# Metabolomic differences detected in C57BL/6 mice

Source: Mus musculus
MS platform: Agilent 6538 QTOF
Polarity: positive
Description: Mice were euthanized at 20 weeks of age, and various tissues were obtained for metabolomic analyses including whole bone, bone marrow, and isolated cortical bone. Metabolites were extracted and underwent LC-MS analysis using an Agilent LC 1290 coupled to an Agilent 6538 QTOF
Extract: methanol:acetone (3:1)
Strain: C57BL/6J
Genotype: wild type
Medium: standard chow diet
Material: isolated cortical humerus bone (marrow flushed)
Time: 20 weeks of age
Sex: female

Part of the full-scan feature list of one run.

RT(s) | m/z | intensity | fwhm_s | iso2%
1330 | 174.143 | 3.8e3 | 94 | -
1330 | 172.089 | 2.4e3 | 29 | -
1330 | 333.156 | 1.5e3 | 11 | -
1330 | 138.904 | 1.5e3 | 23 | -
1330 | 369.292 | 1.4e3 | 12 | -
1330 | 260.925 | 1.4e3 | 16 | -
1331 | 158.066 | 2.3e3 | 19 | -
1331 | 386.873 | 1.8e3 | 19 | -
1331 | 291.864 | 1.5e3 | 34 | -
1331 | 196.860 | 1.3e3 | 26 | -
1333 | 158.070 | 2.8e3 | 27 | -
1333 | 225.875 | 2.0e3 | 25 | -
1333 | 231.058 | 1.9e3 | 12 | -
1333 | 427.846 | 1.6e3 | 11 | -
1333 | 105.068 | 1.2e3 | 18 | -
1334 | 245.133 | 3.2e3 | 15 | -
1334 | 213.139 | 1.9e3 | 11 | -
1334 | 301.895 | 1.7e3 | 30 | -
1334 | 454.861 | 1.5e3 | 22 | -
1334 | 716.776 | 1.2e3 | 8 | -
1335 | 341.260 | 1.6e3 | 76 | -
1335 | 242.840 | 1.6e3 | 19 | -
1335 | 444.830 | 1.3e3 | 25 | -
1335 | 522.849 | 1.2e3 | 18 | -
1337 | 161.106 | 2.6e3 | 22 | -
1337 | 116.106 | 2.3e3 | 11 | -
1337 | 180.147 | 1.6e3 | 38 | -
1338 | 245.095 | 3.8e3 | 90 | -
1338 | 165.135 | 1.6e3 | 30 | -
1339 | 311.923 | 2.9e3 | 48 | -
1339 | 259.108 | 2.6e3 | 64 | -
1339 | 355.272 | 2.0e3 | 16 | -
1339 | 369.880 | 2.0e3 | 38 | -
1339 | 427.839 | 1.5e3 | 25 | -
1339 | 495.827 | 1.3e3 | 38 | -
1339 | 191.024 | 1.3e3 | 10 | -
1339 | 590.835 | 1.2e3 | 23 | -
1339 | 113.105 | 1.2e3 | 40 | -
1341 | 437.867 | 3.0e3 | 40 | -
1341 | 175.118 | 2.8e3 | 34 | -
